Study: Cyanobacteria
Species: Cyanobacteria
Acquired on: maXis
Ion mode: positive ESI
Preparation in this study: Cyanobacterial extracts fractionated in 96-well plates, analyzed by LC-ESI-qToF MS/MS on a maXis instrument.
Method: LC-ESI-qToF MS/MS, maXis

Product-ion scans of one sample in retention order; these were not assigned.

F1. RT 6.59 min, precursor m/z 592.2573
427.3155 100.00 | 445.3245 72.87 | 578.3632 70.23 | 590.4313 58.28 | 573.3978 46.38 | 272.1664 45.72 | 428.3308 43.71 | 506.8745 39.74 | 446.3329 38.42 | 177.1121 37.10 | 313.1157 37.10 | 162.9949 36.44 | 489.3129 35.11 | 241.1922 34.45 | 319.1440 34.45 | 551.2581 34.45 | 247.2028 33.79 | 429.3325 33.13 | 225.0241 32.47 | 378.2309 32.47 | 352.2950 31.78 | 161.1306 30.46 | 261.1813 29.80 | 375.1996 29.80 | 359.2039 29.14 | 534.7893 29.14 | 291.2372 28.48 | 471.3036 28.48 | 587.2957 28.48 | 242.2069 27.15 | 281.1781 27.15 | 133.0840 26.49 | 201.1329 26.49 | 290.1705 26.49 | 546.9965 26.49 | 574.4076 26.49

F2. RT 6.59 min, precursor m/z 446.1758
179.1303 100.00 | 243.0064 79.65 | 224.1295 74.98 | 106.9481 73.45 | 389.1771 73.45 | 410.2628 70.31 | 443.3454 70.31 | 147.0895 68.71 | 161.0928 68.71 | 155.0690 67.18 | 295.1469 64.04 | 339.2242 64.04 | 171.1106 62.48 | 397.0750 62.48 | 243.1988 60.94 | 334.8044 60.94 | 261.0206 59.37 | 363.0759 57.81 | 153.9511 56.24 | 188.0463 56.24 | 360.9672 56.24 | 423.9856 56.24 | 357.1667 54.67 | 444.3027 54.67 | 385.1719 37.49

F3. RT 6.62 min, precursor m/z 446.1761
443.3288 100.00 | 443.2006 81.24 | 176.0625 67.50 | 254.1423 62.48 | 194.9090 59.99 | 410.1986 58.72 | 189.0501 57.46 | 285.9494 57.46 | 190.0534 56.24 | 429.2297 53.75 | 444.2833 53.75 | 427.3191 52.49 | 268.0365 51.22 | 271.0811 51.22 | 294.9522 51.22 | 368.9000 51.22 | 444.3487 51.22 | 385.1714 50.00 | 313.8663 47.49 | 149.1212 46.22 | 210.0739 46.22 | 217.1665 46.22 | 379.8603 46.22 | 444.2023 46.22 | 446.1713 46.22 | 257.0594 44.98 | 404.8844 43.74 | 414.2464 43.74 | 432.2070 43.74 | 242.9259 37.48 | 443.2754 32.48

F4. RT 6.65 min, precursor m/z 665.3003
647.3908 100.00 | 648.3907 53.56 | 662.3765 16.58 | 661.3749 16.33 | 187.0709 13.22 | 649.3923 11.85 | 663.3745 8.20 | 663.4562 7.90 | 501.3102 6.59 | 159.1156 5.27 | 144.0641 4.85 | 215.1786 4.79 | 435.2421 4.67 | 503.3184 4.49 | 418.2162 4.43 | 629.3782 4.37 | 652.2590 3.89 | 255.2154 3.59 | 346.2523 3.59 | 182.0427 3.53 | 186.9826 3.53 | 650.3825 3.41 | 123.0810 3.35 | 188.1052 3.35 | 343.2009 3.35 | 232.1788 3.29 | 188.1555 3.17 | 343.2304 3.17 | 630.3550 3.17 | 98.0780 3.11 | 249.1782 3.11 | 113.0579 3.05 | 187.1429 3.05 | 564.2907 3.05

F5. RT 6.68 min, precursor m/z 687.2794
209.0543 100.00 | 600.4002 92.48 | 683.4282 89.15 | 439.3180 85.83 | 457.3264 83.33 | 457.2282 82.50 | 643.3958 80.84 | 541.2903 79.18 | 625.3758 66.67 | 684.4364 62.51 | 219.1356 57.52 | 603.2855 56.65 | 644.3935 55.82 | 417.2265 52.49 | 625.5142 52.49 | 369.8866 47.51 | 458.3321 46.68 | 685.4385 45.84 | 214.1482 45.01 | 268.1017 44.16 | 365.1567 44.16 | 476.2427 44.16 | 531.3149 43.33 | 643.3050 42.50 | 327.0373 40.84 | 386.2253 40.00 | 685.2590 40.00 | 480.2682 39.17 | 289.1668 38.34 | 623.3712 38.34 | 683.3540 38.34 | 601.3942 37.51 | 234.9206 36.68 | 297.1570 36.68 | 262.0955 35.83 | 385.1683 35.83

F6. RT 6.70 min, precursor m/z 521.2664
519.3259 100.00 | 373.2333 13.19 | 421.2220 13.05 | 381.1885 10.99 | 345.2332 10.85 | 155.0675 10.71 | 475.3297 9.75 | 289.1766 9.21 | 451.2374 7.97 | 170.0893 7.55 | 457.3208 7.55 | 171.0638 7.00 | 199.0924 6.73 | 480.9334 6.73 | 186.0832 6.59 | 244.1245 6.59 | 296.8724 6.32 | 417.2345 6.32 | 465.3145 6.32 | 249.0957 6.18 | 259.1090 6.18 | 404.2281 6.18 | 518.3939 6.18 | 173.9673 6.04 | 307.1860 5.91 | 363.2391 5.91 | 373.3463 5.91 | 458.3232 5.91 | 243.1174 5.77 | 259.2236 5.77 | 290.1707 5.77 | 361.2056 5.77 | 374.2292 5.77 | 385.1839 5.77 | 406.0744 5.77 | 415.1703 5.77

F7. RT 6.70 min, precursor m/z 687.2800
625.3792 100.00 | 457.2266 65.68 | 643.3922 54.64 | 439.3145 50.74 | 501.3180 37.92 | 475.2398 36.13 | 644.3865 33.14 | 683.4273 32.54 | 684.4410 31.05 | 603.2853 29.85 | 457.3260 29.54 | 356.2215 25.97 | 559.3067 25.97 | 209.0510 24.48 | 626.3820 24.18 | 289.1759 20.00 | 417.2262 19.40 | 418.2182 18.51 | 658.9117 17.92 | 429.2668 17.61 | 583.3713 17.61 | 498.2792 17.01 | 645.3781 16.72 | 425.2281 16.42 | 498.3326 16.42 | 627.4265 16.42 | 498.3636 15.82 | 347.2419 15.53 | 541.2934 15.23 | 519.3320 14.62 | 64.8954 14.03 | 226.9581 14.03 | 513.2963 13.73 | 516.8321 13.73 | 388.9654 13.43 | 502.3088 13.43

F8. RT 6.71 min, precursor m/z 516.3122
373.2326 100.00 | 499.3642 79.64 | 359.2084 63.04 | 502.3263 53.52 | 457.3233 52.88 | 289.1754 47.14 | 391.2425 43.31 | 458.3287 40.77 | 461.3236 39.50 | 433.9668 36.30 | 275.1652 34.40 | 329.0662 33.13 | 274.1067 31.20 | 173.0788 29.93 | 120.0820 28.66 | 315.1831 28.66 | 361.2056 28.66 | 463.2994 28.66 | 177.1334 28.03 | 399.8555 28.03 | 428.0804 28.03 | 262.2293 27.39 | 479.3378 27.39 | 189.0836 26.76 | 450.1814 26.76 | 135.0932 26.12 | 163.1068 26.12 | 392.2489 26.12 | 435.2444 26.12 | 272.1436 25.49 | 371.2923 25.49 | 305.1573 24.84 | 305.2517 24.84 | 417.3299 24.84 | 436.3368 24.84 | 445.2933 24.84

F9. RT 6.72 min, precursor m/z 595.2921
560.3676 100.00 | 591.4155 94.87 | 590.4481 88.49 | 386.0508 84.62 | 398.8927 80.76 | 592.8293 79.46 | 394.1485 78.19 | 473.2188 76.89 | 593.3914 76.89 | 396.1277 73.07 | 394.2015 70.50 | 498.1098 70.50 | 244.1335 69.20 | 298.2294 69.20 | 133.1000 66.64 | 157.0998 66.64 | 139.0766 62.82 | 551.1642 62.82 | 574.3693 62.82 | 297.2184 61.51 | 203.1441 60.25 | 379.2188 60.25 | 572.3596 60.25 | 224.1949 58.95 | 250.1838 58.95 | 366.1721 57.69 | 575.5696 57.69 | 257.9243 56.39 | 531.3804 56.39 | 573.4017 55.13 | 590.3633 55.13 | 217.1575 53.82 | 270.9694 53.82 | 322.9334 53.82 | 341.1874 53.82 | 381.3076 53.82

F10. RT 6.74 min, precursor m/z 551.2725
531.3988 100.00 | 549.1624 98.38 | 281.0847 88.86 | 548.8500 84.10 | 133.0863 82.52 | 156.0756 82.52 | 173.1388 82.52 | 236.1633 79.34 | 507.9635 79.34 | 526.2148 77.76 | 479.2372 74.57 | 279.0069 73.00 | 353.2180 73.00 | 258.1130 69.81 | 288.9211 69.81 | 313.9965 69.81 | 362.9318 69.81 | 171.0585 68.24 | 270.9761 68.24 | 505.3032 68.24 | 296.0055 66.67 | 467.8155 66.67 | 488.3268 66.67 | 504.8337 66.67 | 243.1181 65.09 | 372.2320 65.09 | 535.2678 65.09 | 127.0371 61.90 | 314.0247 61.90 | 365.0386 61.90 | 453.1834 61.90 | 505.9967 61.90 | 402.8848 60.33 | 547.3713 60.33 | 342.1880 58.72 | 324.8386 57.14

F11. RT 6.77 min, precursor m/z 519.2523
373.2304 100.00 | 289.1752 99.51 | 457.3264 77.32 | 475.3388 67.10 | 307.1843 47.15 | 391.2432 35.73 | 476.3357 28.03 | 499.3553 24.17 | 435.2322 20.46 | 392.2474 20.05 | 308.1881 18.46 | 458.3316 15.28 | 421.2146 14.87 | 374.2390 13.95 | 516.3912 12.75 | 345.2389 11.03 | 359.2092 11.03 | 436.2380 11.03 | 290.1767 10.36 | 363.2463 10.36 | 245.0953 10.23 | 279.1928 10.23 | 287.1450 10.23 | 172.0723 9.96 | 375.2451 9.96 | 171.0622 9.83 | 500.3591 9.30 | 381.1868 9.03 | 243.1165 8.90 | 517.3602 8.63 | 209.1261 8.37 | 127.0618 8.10 | 318.2169 7.97 | 178.0641 7.84 | 516.3181 7.70 | 121.0651 7.57

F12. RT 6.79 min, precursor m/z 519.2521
373.2329 100.00 | 457.3262 89.93 | 289.1753 68.38 | 391.2438 57.00 | 307.1856 55.17 | 475.3372 45.63 | 374.2384 24.78 | 458.3302 23.15 | 363.2474 19.40 | 476.3410 19.30 | 499.3562 18.81 | 516.3193 18.23 | 345.2378 15.73 | 517.3184 15.53 | 516.3892 13.70 | 501.3095 11.87 | 516.8163 11.67 | 477.3135 11.28

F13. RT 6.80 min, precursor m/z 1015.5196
519.3286 100.00 | 520.3301 30.47 | 521.3341 13.37 | 307.1859 3.75 | 523.3544 3.12

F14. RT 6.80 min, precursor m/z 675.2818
631.3959 100.00 | 427.3194 97.10 | 531.2908 61.89 | 613.3845 60.44 | 475.2338 56.13 | 428.3230 51.83 | 182.0850 41.74 | 265.9783 41.01 | 373.2307 40.29 | 445.3217 40.29 | 600.2212 38.13 | 592.3066 36.70 | 117.0768 35.98 | 209.0541 35.98 | 447.2476 35.25 | 385.1836 33.10 | 604.3620 33.10 | 632.3712 33.10 | 672.3969 33.10 | 296.1458 32.37 | 356.1333 32.37 | 434.8955 32.37 | 535.3047 32.37 | 262.9819 31.67 | 307.2182 31.67 | 333.1644 31.67 | 390.0882 31.67 | 638.8184 31.67 | 145.1054 30.95 | 495.2411 30.95 | 540.7738 30.95 | 133.0840 30.22 | 267.1217 29.49 | 363.1479 29.49 | 510.7881 29.49 | 653.9104 29.49

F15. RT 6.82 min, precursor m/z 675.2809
445.3274 100.00 | 673.3557 68.77 | 519.3268 65.60 | 488.2482 59.99 | 172.1325 56.78 | 502.3204 55.17 | 543.8742 55.17 | 457.2337 52.78 | 490.3167 51.17 | 609.3849 51.17 | 489.3110 48.00 | 135.0020 39.18 | 596.7754 38.38 | 626.3705 38.38 | 261.2186 36.79 | 176.1154 35.99 | 209.0543 35.99 | 315.1861 35.19 | 406.1386 35.19 | 440.3653 35.19 | 611.4095 35.19 | 632.2805 35.19 | 633.3701 35.19 | 345.2574 34.38 | 533.8101 34.38 | 563.3112 34.38 | 273.1325 33.58 | 305.2373 33.58 | 359.1552 33.58 | 513.2874 33.58 | 594.2796 33.58 | 599.3154 33.58 | 427.3188 32.80 | 471.0233 32.80 | 293.0963 31.99 | 477.3491 31.99

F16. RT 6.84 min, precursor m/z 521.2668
519.3279 100.00 | 373.2303 13.92 | 475.3358 7.25 | 391.2468 6.50 | 171.0597 5.92 | 289.1819 5.70 | 155.0657 4.77 | 259.1140 4.66 | 421.2168 4.08 | 307.1923 3.97 | 457.3314 3.85 | 287.1444 3.51 | 381.1939 3.40 | 435.2416 3.40 | 500.1777 3.34 | 232.1021 3.28 | 260.1118 3.28 | 504.3113 3.05

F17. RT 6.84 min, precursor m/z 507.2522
289.1763 100.00 | 445.3248 92.27 | 446.3320 82.22 | 199.9496 62.23 | 436.7402 62.23 | 336.8904 58.89 | 412.1838 58.89 | 136.0059 56.68 | 271.0091 56.68 | 398.7940 53.34 | 224.0821 52.25 | 228.9151 52.25 | 189.1247 50.00 | 205.1828 50.00 | 463.3441 50.00 | 111.0424 48.91 | 178.0403 47.79 | 358.8838 47.79 | 363.2620 46.66 | 429.1803 45.57 | 464.3423 45.57 | 467.2180 45.57 | 248.1389 44.45 | 435.2404 43.36 | 301.1664 42.23 | 447.2900 42.23 | 286.1750 41.11 | 307.1888 41.11 | 437.2310 40.02 | 205.1116 38.90 | 243.1214 38.90 | 405.1888 38.90 | 476.0285 38.90 | 489.3183 38.90

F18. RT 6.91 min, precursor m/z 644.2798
507.3273 100.00 | 630.3961 67.40 | 640.4101 51.34 | 356.2386 44.91 | 439.3169 38.52 | 517.2991 36.37 | 355.2265 35.83 | 415.3040 35.29 | 289.1776 33.70 | 457.3250 33.70 | 508.3378 33.16 | 217.1635 32.62 | 560.2831 30.49 | 585.3782 30.49 | 415.2269 29.95 | 424.8901 29.95 | 157.1398 29.42 | 516.2875 29.42 | 231.1421 28.88 | 460.8442 28.88 | 402.1863 28.34 | 205.1229 27.27 | 458.3268 26.21 | 624.4022 26.21 | 170.0867 25.67 | 231.1753 25.13 | 331.1664 25.13 | 373.2314 25.13 | 177.1095 24.60 | 441.9029 24.60 | 561.2737 24.60 | 568.3325 24.60 | 640.9299 24.60 | 363.2618 24.06 | 501.3145 24.06 | 509.3309 23.54

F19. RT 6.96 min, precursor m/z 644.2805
439.3170 100.00 | 560.2816 66.19 | 582.3751 66.19 | 457.3274 57.91 | 501.3156 44.53 | 373.2309 40.49 | 498.2790 39.77 | 355.2217 37.56 | 600.3867 36.36 | 583.3784 33.84 | 502.3197 33.14 | 516.2891 30.42 | 289.1752 30.32 | 166.0455 30.22 | 432.2324 25.49 | 414.2237 21.25 | 440.3177 19.44 | 458.3296 19.23 | 561.2844 18.02 | 315.2322 17.33 | 271.1680 16.21 | 601.3832 15.01 | 327.2270 14.71 | 356.2261 14.61 | 488.2975 13.80 | 433.2339 13.59 | 441.3225 12.69 | 417.2251 12.39 | 374.2369 12.09 | 415.2283 11.79 | 499.2820 11.38 | 602.3938 10.87 | 517.2962 10.57 | 588.3786 10.07 | 261.1772 9.97 | 290.1751 8.97

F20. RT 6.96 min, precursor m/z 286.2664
284.3322 100.00 | 270.3151 31.25 | 226.1479 30.12 | 284.1589 25.57 | 207.0310 25.00 | 118.0217 23.87 | 227.1754 23.87 | 145.1007 22.73 | 141.1304 22.17 | 216.9496 21.60 | 284.2957 21.60 | 268.3135 21.02 | 283.9141 19.89

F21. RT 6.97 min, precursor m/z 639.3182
586.3700 100.00 | 457.3278 84.08 | 439.3133 82.28 | 604.3870 78.66 | 355.2249 78.08 | 373.2387 76.27 | 414.2209 69.68 | 560.2832 61.57 | 582.3778 60.64 | 436.2340 59.77 | 600.3842 51.66 | 147.1132 50.44 | 605.3842 50.15 | 271.1651 48.95 | 417.2223 48.34 | 498.2789 41.14 | 587.3658 39.65 | 516.2892 37.55 | 502.2739 36.04 | 392.2418 35.74 | 501.3178 34.55 | 166.0493 34.23 | 459.2978 33.03 | 144.0624 25.22 | 297.2256 24.02 | 381.3165 23.72 | 458.2915 23.72 | 159.1160 22.83 | 211.1423 22.52 | 300.1520 22.22 | 432.2347 22.22 | 105.0721 19.82 | 269.1844 19.82 | 488.2999 19.82 | 626.3655 19.52 | 437.2323 18.92

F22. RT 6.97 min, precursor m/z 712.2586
644.3774 100.00 | 645.3803 56.40 | 560.2778 26.78 | 646.3813 24.82 | 561.2898 12.94 | 439.3272 11.88 | 647.3843 11.70 | 417.2283 11.35 | 166.0858 10.99 | 710.2630 10.64 | 457.3174 10.46 | 600.3857 9.58 | 147.1113 9.05 | 333.1756 8.69 | 414.2245 8.69 | 357.1444 8.51 | 648.3412 8.33 | 406.9128 8.15 | 432.2774 8.15 | 354.1238 7.98 | 488.3009 7.80 | 632.3504 7.80 | 226.9505 7.62 | 355.2142 7.62 | 433.2377 7.62 | 498.2837 7.62 | 338.9057 7.45 | 341.2062 7.45 | 708.4780 7.27 | 119.0963 7.09 | 207.1255 7.09 | 345.2352 7.09 | 516.3121 7.09 | 647.4651 6.92 | 602.3768 6.74 | 694.9026 6.74

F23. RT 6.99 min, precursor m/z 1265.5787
644.3752 100.00 | 645.3780 41.50 | 646.3826 10.82 | 647.3821 3.37 | 560.2803 3.31

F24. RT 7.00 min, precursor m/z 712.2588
644.3746 100.00 | 645.3766 50.00 | 560.2770 21.61 | 646.3810 11.44 | 501.3164 11.36 | 647.3812 9.64 | 432.2316 8.52 | 562.2803 7.40 | 582.3773 7.31 | 414.2259 6.88 | 439.3141 6.80 | 457.3227 6.71 | 440.3198 6.63 | 498.2846 6.63 | 373.2299 5.76 | 583.3705 5.68 | 436.8355 5.51 | 148.0007 5.25 | 187.1160 4.99 | 502.3186 4.90 | 516.2983 4.90 | 273.1817 4.82 | 368.2275 4.73 | 373.1271 4.73 | 434.2320 4.73 | 329.1202 4.47 | 430.9131 4.39 | 105.0288 4.30 | 645.4700 4.30 | 130.0600 4.13 | 155.0591 4.13 | 455.3294 4.13 | 316.3244 4.04 | 282.8790 3.96 | 389.1614 3.96 | 603.4136 3.96

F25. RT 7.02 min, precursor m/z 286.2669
284.3278 100.00 | 199.1793 66.28 | 241.1428 62.79 | 159.1164 61.62 | 102.0848 60.48 | 209.1980 59.31 | 271.2153 59.31 | 261.0487 55.83 | 149.9094 54.66 | 195.1201 54.66 | 188.9959 51.17 | 226.1627 48.83 | 217.1078 47.69 | 284.2970 44.17 | 140.9768 43.04

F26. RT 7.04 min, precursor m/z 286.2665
284.3279 100.00 | 261.0429 65.92 | 176.8475 18.34 | 192.0803 16.62 | 215.0663 15.76 | 236.2460 14.90 | 127.1403 13.47 | 225.0689 13.47 | 284.1602 13.47 | 131.1014 13.18 | 252.0721 13.18 | 259.1819 13.18 | 221.0335 11.75 | 104.9840 11.18 | 218.1146 10.89 | 247.1649 10.89 | 103.0198 10.60 | 183.0691 10.31 | 241.1583 10.31 | 284.2935 9.17

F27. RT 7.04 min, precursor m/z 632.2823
445.3342 100.00 | 588.3819 89.18 | 427.3242 81.08 | 226.9497 80.17 | 489.3147 80.17 | 570.3732 61.25 | 429.3341 53.16 | 470.2939 53.16 | 347.2455 47.75 | 590.3328 47.75 | 547.4202 46.84 | 189.0890 45.04 | 566.8156 42.34 | 174.0381 41.43 | 615.3751 41.43 | 599.3735 40.54 | 382.2411 39.63 | 414.2225 39.63 | 433.2458 39.63 | 486.6577 39.63 | 587.1367 39.63 | 360.9068 37.84 | 362.9433 37.84 | 309.2549 36.92 | 571.3831 36.92 | 165.0872 36.04 | 428.3520 36.04 | 561.3528 36.04 | 572.3885 36.04 | 283.8436 35.13 | 333.1755 35.13 | 409.3084 35.13 | 589.4042 35.13 | 595.3372 35.13 | 457.2676 34.22 | 515.0106 33.33

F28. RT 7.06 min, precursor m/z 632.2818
445.3268 100.00 | 427.3165 67.17 | 588.3811 41.83 | 570.3752 34.16 | 489.3179 28.60 | 446.3307 22.87 | 428.3206 17.32 | 571.3830 16.51 | 589.3875 16.01 | 430.9135 14.38 | 572.3945 12.26 | 226.9436 11.60 | 447.3281 11.27 | 289.1822 10.95 | 615.3744 10.78 | 630.3741 9.96 | 318.2173 9.64 | 432.2398 9.64 | 275.2413 9.48 | 490.3191 9.15 | 491.7985 9.15 | 493.8922 8.99 | 614.3572 8.99 | 414.2197 8.49 | 617.3382 8.49 | 629.5469 8.49 | 188.1519 8.33 | 543.1230 8.33 | 362.9239 8.01 | 290.2183 7.84 | 460.8490 7.84 | 540.8486 7.84 | 111.0823 7.68 | 269.2140 7.68 | 561.1270 7.68 | 595.3834 7.68

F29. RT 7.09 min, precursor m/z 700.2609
632.3762 100.00 | 633.3769 46.53 | 445.3326 20.84 | 634.3889 15.62 | 571.4017 11.80 | 414.2256 10.94 | 489.3143 10.94 | 415.2072 10.59 | 499.8845 9.38 | 413.0329 8.51 | 498.9063 8.51 | 684.4111 8.16 | 233.0916 7.98 | 348.8013 7.98 | 633.0267 7.81 | 346.2308 7.64 | 442.8745 7.29 | 129.0682 7.12 | 490.8681 7.12 | 561.0566 7.12 | 565.0603 7.12 | 630.5361 7.12 | 211.9557 6.95 | 333.1760 6.95 | 587.2292 6.95 | 123.0768 6.77 | 220.9303 6.77 | 431.1203 6.77 | 483.3457 6.77 | 438.9597 6.60 | 476.2156 6.60 | 478.1715 6.60 | 570.3767 6.60 | 693.8862 6.60 | 697.4052 6.60 | 187.0618 6.42

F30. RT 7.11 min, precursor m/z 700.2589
632.3746 100.00 | 633.3798 41.82 | 634.3873 14.05 | 697.2844 10.86 | 349.1727 7.24 | 374.2121 6.70 | 360.8504 6.15 | 445.3250 6.15 | 573.3578 6.15 | 489.3200 6.04 | 109.0657 5.82 | 362.9398 5.82 | 561.9898 5.82 | 697.4434 5.82 | 679.3940 5.71 | 427.3097 5.60 | 498.9415 5.60 | 499.9153 5.60 | 342.1847 5.49 | 336.2189 5.38 | 698.2863 5.38 | 350.1327 5.27 | 161.1308 5.05 | 356.9039 4.94 | 437.2477 4.94 | 651.4407 4.94 | 520.1942 4.83 | 599.8320 4.83 | 620.3845 4.83 | 635.9131 4.83 | 698.4847 4.83 | 288.9235 4.72 | 518.1858 4.72 | 531.0739 4.72 | 596.3820 4.72 | 123.0789 4.50

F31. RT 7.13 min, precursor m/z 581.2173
579.3062 100.00 | 579.3811 50.39 | 326.3141 9.27 | 134.9983 8.22 | 424.2395 8.07 | 515.8550 7.77 | 479.8864 7.62 | 204.0640 7.32 | 379.9220 7.32 | 561.3453 7.32 | 149.0895 7.03 | 319.0585 7.03 | 578.3037 7.03 | 147.1160 6.73 | 425.9995 6.73 | 215.1800 6.58 | 447.7778 6.58 | 419.2625 6.28 | 504.2258 6.28 | 349.1611 6.13 | 397.0313 6.13 | 426.2295 6.13 | 477.2268 6.13 | 513.7783 5.98 | 559.2706 5.83 | 227.1331 5.68 | 398.3010 5.68 | 499.2697 5.68 | 550.9122 5.68 | 258.1449 5.53 | 514.3829 5.53 | 128.9527 5.38 | 514.9877 5.38 | 327.9335 5.23 | 362.9268 5.23 | 369.1252 5.23

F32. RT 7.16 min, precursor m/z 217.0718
215.0918 100.00 | 215.1479 34.42 | 147.0292 30.32 | 215.1230 25.40

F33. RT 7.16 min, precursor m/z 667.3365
239.1017 100.00 | 248.8977 100.00 | 577.3663 96.27 | 636.7657 96.27 | 308.9120 94.37 | 615.3737 94.37 | 645.0569 92.47 | 663.4803 86.77 | 593.8233 84.94 | 407.0611 83.04 | 478.1925 81.14 | 244.1306 79.24 | 647.3533 75.51 | 517.3386 73.61 | 534.1867 73.61 | 665.2958 73.61 | 243.1181 71.71 | 431.2518 71.71 | 665.4547 71.71 | 664.4595 69.81 | 486.7717 66.05

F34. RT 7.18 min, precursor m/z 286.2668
284.3293 100.00 | 284.2921 53.84 | 268.2981 43.19 | 116.1058 36.08 | 186.1159 33.74 | 259.3039 33.74 | 145.1248 30.17 | 208.0745 30.17 | 220.9339 30.17 | 111.0362 29.00 | 283.0835 29.00 | 188.7719 27.82 | 121.9074 27.22 | 219.9022 27.22 | 201.9806 26.63 | 111.1121 26.03 | 269.1813 26.03 | 267.1839 25.45 | 107.0718 24.85 | 146.0971 24.26 | 227.1305 24.26 | 144.1031 23.67 | 191.1330 23.67 | 235.2075 23.67 | 142.1512 23.08 | 205.8590 22.48 | 209.0717 21.31 | 225.1458 21.31 | 240.1585 21.31 | 246.9244 21.31 | 260.8956 20.71

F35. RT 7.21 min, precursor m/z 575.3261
559.2851 100.00 | 497.2809 75.26 | 404.2401 55.65 | 374.9320 52.55 | 557.4234 52.55 | 470.9800 47.42 | 559.3323 47.42 | 174.0329 46.38 | 475.2930 45.34 | 232.0505 44.32 | 173.0892 43.28 | 353.1996 43.28 | 556.3763 43.28 | 136.0384 41.22 | 362.3788 41.22 | 431.2768 41.22 | 542.2883 41.22 | 573.5900 41.22 | 299.0430 39.17 | 558.4078 39.17 | 494.8253 38.12 | 548.2913 38.12 | 560.3445 38.12 | 560.7779 38.12 | 573.3461 38.12 | 141.0902 37.11 | 206.1587 37.11 | 253.1347 37.11 | 425.2117 37.11 | 425.3008 37.11 | 379.3882 32.97 | 487.2924 32.97 | 560.2736 30.91

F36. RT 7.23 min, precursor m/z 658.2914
457.3250 100.00 | 439.3071 55.58 | 428.2393 52.39 | 596.3928 52.39 | 636.3394 44.45 | 634.7744 43.65 | 191.1054 40.49 | 644.3904 39.70 | 653.9617 39.70 | 531.3304 38.90 | 617.4340 37.31 | 621.2666 37.31 | 383.2767 36.51 | 434.1768 36.51 | 521.2836 36.51 | 229.1138 35.71 | 334.2842 35.71 | 413.1942 35.71 | 438.1883 35.71 | 595.3859 35.71 | 145.1055 34.92 | 299.1566 34.92 | 339.0888 34.92 | 342.1735 34.92 | 355.2265 34.92 | 425.3020 34.92 | 655.4280 34.15 | 226.9517 33.35 | 614.4032 33.35 | 629.7712 32.55 | 288.9266 31.76 | 128.9528 30.96 | 655.2599 30.96 | 228.2021 30.16 | 261.9602 30.16 | 453.1626 30.16

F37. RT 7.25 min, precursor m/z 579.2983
559.2898 100.00 | 577.3040 78.41 | 576.4174 62.18 | 288.9179 60.35 | 497.2838 57.67 | 292.8953 54.04 | 559.3793 52.26 | 316.0061 48.66 | 243.9445 47.77 | 451.2851 47.77 | 465.2186 46.85 | 483.2226 45.96 | 437.9759 44.14 | 488.3448 42.36 | 509.8311 42.36 | 557.1040 40.55 | 242.8763 39.65 | 479.9347 39.65 | 140.0640 38.73 | 226.9513 38.73 | 309.0975 38.73 | 560.3539 38.73 | 476.9187 37.84 | 558.4103 37.84 | 193.1628 36.95 | 372.8698 36.95 | 301.9541 36.03 | 326.3144 36.03 | 425.2889 36.03 | 303.1377 35.14 | 485.2761 35.14 | 485.4953 35.14 | 491.1629 35.14 | 494.2722 35.14 | 495.7995 35.14 | 577.4081 35.14

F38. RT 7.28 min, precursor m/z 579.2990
559.2881 100.00 | 183.1285 95.14 | 453.3322 93.55 | 498.2944 93.55 | 507.9730 87.09 | 464.3023 85.50 | 289.1751 80.64 | 454.2986 74.18 | 532.2988 74.18 | 336.1896 72.59 | 326.3073 70.92 | 440.9543 70.92 | 475.3949 70.92 | 523.2983 70.92 | 544.3291 70.92 | 481.8548 69.33 | 577.1469 69.33 | 407.2823 66.10 | 267.1545 64.50 | 475.8028 64.50 | 528.6418 64.50 | 577.4000 64.50 | 226.9491 62.87 | 328.9328 62.87 | 577.0752 62.87 | 445.0920 61.28 | 500.8410 61.28 | 502.2357 61.28 | 576.4317 61.28 | 189.0809 59.68 | 321.2520 59.68 | 533.5298 59.68 | 387.8754 58.05 | 414.8867 58.05 | 445.8689 58.05 | 487.3078 58.05

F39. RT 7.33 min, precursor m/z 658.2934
614.3998 100.00 | 596.3753 96.96 | 643.3709 95.45 | 492.8800 93.88 | 501.3202 92.36 | 617.3749 89.28 | 639.4051 89.28 | 440.3153 87.71 | 226.9510 86.20 | 571.9818 83.11 | 189.0864 80.03 | 387.0529 80.03 | 277.1061 78.51 | 355.2219 78.51 | 524.8214 76.94 | 320.8849 75.43 | 475.3516 75.43 | 542.1681 72.34 | 655.4182 72.34 | 133.1002 70.78 | 389.1343 70.78 | 430.9193 70.78 | 522.1656 70.78 | 595.3571 69.26 | 631.3604 69.26 | 319.1052 67.74 | 411.8689 67.74 | 561.2872 67.74 | 374.2352 66.18 | 470.2853 66.18 | 107.0841 63.09 | 205.0775 63.09 | 417.2204 63.09 | 636.3648 63.09 | 654.8325 63.09 | 226.1570 61.57

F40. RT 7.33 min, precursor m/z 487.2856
133.0842 100.00 | 210.1288 83.60 | 420.6821 83.60 | 445.8354 83.60 | 347.1531 81.81 | 485.2767 80.01 | 140.0688 78.16 | 157.1225 76.36 | 381.0986 76.36 | 389.2560 74.56 | 265.9624 72.71 | 274.1562 70.92 | 354.8807 69.06 | 429.2959 67.27 | 467.1536 67.27 | 326.8791 65.47 | 406.1307 63.62 | 407.2061 63.62 | 424.7033 63.62 | 413.2674 43.63
